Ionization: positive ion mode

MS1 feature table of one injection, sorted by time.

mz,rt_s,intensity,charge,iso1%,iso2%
130.968,6,4.4e1,-,-,-
130.972,7,6.2e1,-,-,-
128.952,10,3.7e1,-,-,-
143.960,10,2.9e1,-,-,-
186.955,11,2.5e1,-,-,-
130.969,17,4.5e1,-,-,-
128.952,18,4.1e1,-,-,-
143.961,18,2.7e1,-,-,-
128.956,21,3.8e1,-,-,-
117.941,22,2.4e1,-,-,-
158.001,23,2.2e1,-,-,-
143.964,27,2.3e1,-,-,-
143.959,29,2.0e1,-,-,-
130.967,31,3.5e1,-,-,-
186.959,33,2.7e1,-,-,-
117.937,33,1.8e1,-,-,-
158.004,35,2.1e1,-,-,-
128.955,36,3.8e1,-,-,-
130.969,38,4.7e1,-,-,-
158.964,39,6.8e1,-,-,-
146.166,41,4.1e1,-,-,-
412.901,42,7.3e1,-,-,-
610.845,42,7.0e1,-,-,-
525.870,42,6.5e1,-,-,-
100.030,42,5.0e1,-,-,-
645.797,42,5.0e1,-,-,-
753.800,42,3.2e1,-,-,-
336.901,42,2.2e1,-,-,-
902.692,42,2.2e1,-,-,-
441.845,43,7.9e1,-,-,-
612.841,43,7.8e1,-,-,-
613.823,43,7.5e1,-,-,-
528.844,43,7.2e1,-,-,-
450.871,43,6.3e1,-,-,-
451.873,43,5.4e1,-,-,-
483.819,43,5.3e1,-,-,-
300.892,43,5.0e1,-,-,-
754.796,43,4.6e1,-,-,-
785.750,43,4.6e1,-,-,-
123.046,43,3.8e1,-,-,-
529.820,43,3.8e1,-,-,-
298.928,43,3.7e1,-,-,-
110.320,43,3.4e1,-,-,-
585.837,43,3.3e1,-,-,-
133.001,43,3.1e1,-,-,-
110.683,43,3.1e1,-,-,-
149.953,43,2.7e1,-,-,-
726.813,43,2.6e1,-,-,-
153.037,43,2.3e1,-,-,-
270.936,43,7.5e1,-,-,-
703.727,43,6.6e1,1,66,34
452.869,43,6.0e1,-,-,-
117.953,43,5.4e1,-,-,-
611.841,43,5.0e1,-,-,-
482.822,43,4.5e1,-,-,-
675.754,43,4.3e1,-,-,-
582.847,43,3.9e1,-,-,-
263.921,43,3.7e1,-,-,-
869.754,43,3.6e1,-,-,-
105.011,43,3.1e1,-,-,-
265.924,43,2.9e1,-,-,-
241.990,43,2.8e1,-,-,-
929.686,43,2.6e1,-,-,-
928.712,43,1.9e1,-,-,-
110.267,43,1.9e1,-,-,-
697.811,43,1.6e1,-,-,-
701.735,44,8.0e1,-,-,-
256.931,44,7.6e1,-,-,-
296.933,44,7.5e1,-,-,-
301.886,44,5.8e1,-,-,-
285.886,44,4.9e1,-,-,-
446.803,44,3.9e1,-,-,-
116.990,44,3.4e1,-,-,-
727.793,44,3.0e1,-,-,-
530.812,44,2.6e1,-,-,-
130.020,44,2.6e1,-,-,-
267.922,44,1.8e1,-,-,-
308.880,44,1.5e1,-,-,-
496.875,44,6.2e1,-,-,-
442.848,44,4.4e1,-,-,-
152.038,44,3.3e1,-,-,-
484.819,44,2.8e1,-,-,-
683.759,44,2.5e1,-,-,-
110.546,44,1.6e1,-,-,-
1126.307,47,7.7e1,-,-,-
928.429,48,7.9e1,-,-,-
1000.392,48,5.2e1,-,-,-
304.139,50,4.8e1,-,-,-
120.069,51,6.5e1,-,-,-
149.065,51,7.3e1,-,-,-
214.057,51,5.7e1,-,-,-
322.955,52,4.0e1,-,-,-
177.060,52,3.7e1,-,-,-
247.050,52,2.8e1,-,-,-
590.999,53,6.0e1,-,-,-
111.046,55,6.5e1,-,-,-
247.036,55,6.4e1,-,-,-
446.161,55,5.6e1,-,-,-
1050.214,55,2.7e1,-,-,-
136.063,56,7.2e1,-,-,-
484.083,56,7.2e1,-,-,-
441.077,56,6.5e1,-,-,-
109.033,56,6.1e1,-,-,-
666.129,56,5.4e1,-,-,-
686.195,56,5.4e1,-,-,-
204.080,56,2.8e1,-,-,-
603.104,56,2.7e1,-,-,-
157.014,56,2.0e1,-,-,-
1032.224,56,5.4e1,-,-,-
514.095,56,5.0e1,-,-,-
367.091,56,4.8e1,-,-,-
152.058,56,3.9e1,-,-,-
448.140,57,7.8e1,-,-,-
381.627,57,5.9e1,-,-,-
696.659,57,5.9e1,-,-,-
1750.893,57,5.5e1,-,-,-
867.710,57,5.2e1,-,-,-
381.524,57,4.7e1,-,-,-
1038.244,57,4.5e1,-,-,-
820.196,57,4.2e1,-,-,-
558.044,57,3.8e1,-,-,-
643.120,57,6.6e1,-,-,-
354.089,57,4.3e1,-,-,-
673.110,57,4.2e1,-,-,-
477.129,57,4.1e1,-,-,-
106.055,57,3.0e1,-,-,-
613.106,58,7.5e1,-,-,-
861.044,58,4.6e1,-,-,-
475.159,58,3.6e1,-,-,-
739.100,58,6.8e1,-,-,-
247.032,58,4.9e1,-,-,-
776.061,58,4.9e1,-,-,-
836.068,58,4.5e1,-,-,-
805.113,59,7.0e1,1,35,-
1239.065,59,5.4e1,1,45,47
1141.132,59,3.1e1,-,-,-
623.012,59,7.6e1,-,-,-
1583.153,59,2.5e1,-,-,-
1443.090,59,1.5e1,-,-,-
843.079,60,5.7e1,-,-,-
518.966,60,5.4e1,-,-,-
1141.118,60,3.3e1,-,-,-
169.012,60,2.6e1,-,-,-
537.040,60,2.0e1,-,-,-
463.037,60,4.5e1,-,-,-
174.892,60,2.2e1,-,-,-
1216.094,60,2.0e1,-,-,-
897.990,60,1.7e1,-,-,-
499.077,61,3.5e1,-,-,-
138.056,61,2.9e1,-,-,-
432.992,61,2.3e1,-,-,-
325.093,62,6.1e1,-,-,-
837.058,62,5.2e1,1,43,-
175.121,62,3.1e1,-,-,-
477.140,62,2.9e1,-,-,-
1202.111,62,2.9e1,-,-,-
517.978,62,2.9e1,-,-,-
783.145,62,2.8e1,-,-,-
354.082,62,2.8e1,-,-,-
531.015,62,2.1e1,-,-,-
739.100,63,5.9e1,-,-,-
326.104,63,1.9e1,-,-,-
934.017,63,1.7e1,-,-,-
264.012,63,1.7e1,-,-,-
384.056,63,7.5e1,-,-,-
261.028,63,5.0e1,-,-,-
577.063,63,2.3e1,-,-,-
553.021,63,2.1e1,-,-,-
396.013,64,7.0e1,-,-,-
275.983,64,5.6e1,-,-,-
494.979,64,5.0e1,-,-,-
335.052,64,2.8e1,-,-,-
558.035,64,1.9e1,-,-,-
133.065,65,2.4e1,-,-,-
489.152,66,2.3e1,-,-,-
105.116,66,1.9e1,-,-,-
530.020,66,1.9e1,-,-,-
115.043,66,1.6e1,-,-,-
165.057,67,2.5e1,-,-,-
230.989,67,2.0e1,-,-,-
323.994,67,1.9e1,-,-,-
493.979,69,2.5e1,-,-,-
138.056,69,2.2e1,-,-,-
531.037,69,2.7e1,-,-,-
321.957,69,1.8e1,-,-,-
490.146,70,4.1e1,-,-,-
134.049,70,3.8e1,-,-,-
397.028,70,2.4e1,-,-,-
145.053,70,2.4e1,-,-,-
165.053,71,3.9e1,-,-,-
739.099,71,2.3e1,-,-,-
134.045,72,2.9e1,-,-,-
543.084,73,5.5e1,-,-,-
145.049,73,2.5e1,-,-,-
362.981,73,4.1e1,-,-,-
589.043,73,1.9e1,-,-,-
837.072,74,2.7e1,-,-,-
721.038,74,2.6e1,-,-,-
489.164,74,2.0e1,-,-,-
141.963,74,2.9e1,-,-,-
476.121,74,2.9e1,-,-,-
150.060,74,1.6e1,-,-,-
588.039,75,2.0e1,-,-,-
261.038,76,2.8e1,-,-,-
150.065,76,1.8e1,-,-,-
275.983,77,5.9e1,-,-,-
455.039,77,1.9e1,-,-,-
127.043,78,4.4e1,-,-,-
174.074,78,3.3e1,-,-,-
101.026,78,1.7e1,-,-,-
152.056,79,6.8e1,-,-,-
139.047,79,1.6e1,-,-,-
136.065,80,8.0e1,-,-,-
112.055,80,2.4e1,-,-,-
124.042,80,4.5e1,-,-,-
175.114,80,2.5e1,-,-,-
129.022,81,4.4e1,-,-,-
381.980,81,1.5e1,-,-,-
148.059,81,4.2e1,-,-,-
589.035,81,2.2e1,-,-,-
158.964,81,1.8e1,-,-,-
139.004,82,2.9e1,-,-,-
189.039,82,1.5e1,-,-,-
157.010,84,2.2e1,-,-,-
277.024,84,5.0e1,-,-,-
147.075,85,2.5e1,-,-,-
492.150,85,2.4e1,-,-,-
130.972,85,1.7e1,-,-,-
175.024,85,3.6e1,-,-,-
269.962,85,3.1e1,-,-,-
348.056,86,7.3e1,-,-,-
401.929,86,3.2e1,-,-,-
275.977,86,2.4e1,-,-,-
118.090,86,2.0e1,-,-,-
104.059,86,5.5e1,-,-,-
145.015,86,2.2e1,-,-,-
405.968,89,3.0e1,-,-,-
449.949,89,4.8e1,-,-,-
222.052,89,4.0e1,-,-,-
143.035,89,3.7e1,-,-,-
123.009,89,2.2e1,-,-,-
227.011,90,5.5e1,-,-,-
141.017,90,4.9e1,-,-,-
143.039,90,4.5e1,-,-,-
113.026,90,4.5e1,-,-,-
394.959,90,2.1e1,-,-,-
440.963,91,4.4e1,-,-,-
588.021,91,2.6e1,-,-,-
451.945,91,1.6e1,-,-,-
157.013,91,5.5e1,-,-,-
175.020,91,3.5e1,-,-,-
147.033,91,3.1e1,-,-,-
263.954,91,3.1e1,-,-,-
201.954,91,2.7e1,-,-,-
111.012,92,5.9e1,-,-,-
287.962,92,2.0e1,-,-,-
673.131,93,6.7e1,-,-,-
158.960,94,3.2e1,-,-,-
148.060,94,2.5e1,-,-,-
175.112,94,1.5e1,-,-,-
127.042,94,2.5e1,-,-,-
188.090,94,2.2e1,-,-,-
346.104,96,1.7e1,-,-,-
187.110,96,1.5e1,-,-,-
346.114,96,1.8e1,-,-,-
121.065,97,1.5e1,-,-,-
128.956,97,2.1e1,-,-,-
275.985,98,2.7e1,-,-,-
130.969,98,2.6e1,-,-,-
524.155,98,1.7e1,-,-,-
124.051,99,3.0e1,-,-,-
322.073,99,2.7e1,-,-,-
153.043,99,1.7e1,-,-,-
127.044,99,2.5e1,-,-,-
121.069,100,1.8e1,-,-,-
170.076,100,1.6e1,-,-,-
104.112,102,2.0e1,-,-,-
158.963,104,4.5e1,-,-,-
141.961,105,5.2e1,-,-,-
275.980,105,2.2e1,-,-,-
158.961,108,3.4e1,-,-,-
121.066,108,3.3e1,-,-,-
128.953,108,2.5e1,-,-,-
121.071,108,3.0e1,-,-,-
696.031,109,6.5e1,-,-,-
556.094,109,3.4e1,-,-,-
646.125,109,2.8e1,-,-,-
190.068,109,2.7e1,-,-,-
106.053,109,1.5e1,-,-,-
816.218,110,3.4e1,-,-,-
148.061,110,3.0e1,-,-,-
128.957,110,2.5e1,-,-,-
245.075,110,1.5e1,-,-,-
113.968,112,4.1e1,-,-,-
145.011,112,3.0e1,-,-,-
524.162,112,5.8e1,1,21,-
205.030,112,5.6e1,-,-,-
189.952,112,3.4e1,-,-,-
289.958,113,7.4e1,-,-,-
147.045,113,7.3e1,-,-,-
166.061,113,5.8e1,-,-,-
409.061,113,3.7e1,-,-,-
668.023,113,2.3e1,-,-,-
394.976,113,2.1e1,-,-,-
666.019,113,5.6e1,-,-,-
538.089,113,4.9e1,-,-,-
119.053,113,4.7e1,-,-,-
275.000,113,3.3e1,-,-,-
219.128,113,2.7e1,-,-,-
269.151,114,7.3e1,-,-,-
275.551,114,4.3e1,-,-,-
221.084,114,1.9e1,-,-,-
152.055,114,3.7e1,-,-,-
159.026,114,2.5e1,-,-,-
217.947,115,2.4e1,-,-,-
188.049,115,1.7e1,-,-,-
241.148,115,7.9e1,-,-,-
189.121,115,3.9e1,-,-,-
142.050,116,2.7e1,-,-,-
169.015,116,2.2e1,-,-,-
121.068,119,2.9e1,-,-,-
229.150,120,7.2e1,-,-,-
141.959,120,4.3e1,-,-,-
158.000,120,2.4e1,-,-,-
219.132,120,4.5e1,-,-,-
322.067,120,2.4e1,-,-,-
311.109,121,2.0e1,-,-,-
233.139,121,3.7e1,-,-,-
116.074,123,4.6e1,-,-,-
288.193,123,2.7e1,-,-,-
193.124,123,1.8e1,-,-,-
133.107,123,7.9e1,-,-,-
239.098,125,2.4e1,-,-,-
241.151,126,3.7e1,-,-,-
184.060,127,5.2e1,-,-,-
316.144,127,1.6e1,-,-,-
215.137,128,1.7e1,-,-,-
141.962,129,5.2e1,-,-,-
464.052,129,2.7e1,-,-,-
143.037,130,2.3e1,-,-,-
128.955,131,3.5e1,-,-,-
186.957,131,1.9e1,-,-,-
261.134,131,8.1e1,1,24,-
203.079,132,2.9e1,-,-,-
158.003,134,2.4e1,-,-,-
179.069,134,1.7e1,-,-,-
269.103,134,3.7e1,-,-,-
358.185,135,2.4e1,-,-,-
101.030,135,2.0e1,-,-,-
491.152,135,1.8e1,-,-,-
203.135,136,6.1e1,-,-,-
192.086,136,1.9e1,-,-,-
538.093,139,7.5e1,-,-,-
109.031,139,1.8e1,-,-,-
243.044,139,2.1e1,-,-,-
286.129,140,2.3e1,-,-,-
102.019,140,1.5e1,-,-,-
283.119,141,4.6e1,-,-,-
162.020,141,1.5e1,-,-,-
139.046,142,3.2e1,-,-,-
275.108,142,1.5e1,-,-,-
179.047,142,4.3e1,-,-,-
111.025,142,1.7e1,-,-,-
179.051,143,4.1e1,-,-,-
275.094,143,1.6e1,-,-,-
217.150,144,5.2e1,-,-,-
328.177,145,2.9e1,-,-,-
121.090,145,2.3e1,-,-,-
305.113,146,6.4e1,-,-,-
169.051,146,7.8e1,-,-,-
158.962,146,6.9e1,-,-,-
434.134,149,6.5e1,-,-,-
380.139,149,1.8e1,-,-,-
171.024,150,2.3e1,-,-,-
288.186,150,1.6e1,-,-,-
219.959,150,6.3e1,-,-,-
116.073,150,3.5e1,-,-,-
247.952,151,5.9e1,-,-,-
219.010,151,2.0e1,-,-,-
131.053,153,6.0e1,-,-,-
103.058,153,3.5e1,-,-,-
168.089,153,2.6e1,-,-,-
452.141,153,4.8e1,-,-,-
141.961,155,3.9e1,1,8,-
745.317,155,2.0e1,-,-,-
179.064,155,6.9e1,-,-,-
311.115,155,5.1e1,-,-,-
344.072,155,4.7e1,-,-,-
186.957,155,2.3e1,-,-,-
338.083,156,7.3e1,-,-,-
368.084,156,6.7e1,-,-,-
158.003,156,3.0e1,-,-,-
362.174,156,2.2e1,-,-,-
405.133,158,2.5e1,-,-,-
422.134,158,5.4e1,-,-,-
169.051,158,4.1e1,-,-,-
252.060,158,1.8e1,-,-,-
200.136,158,1.6e1,-,-,-
369.984,159,5.2e1,-,-,-
155.033,159,3.4e1,-,-,-
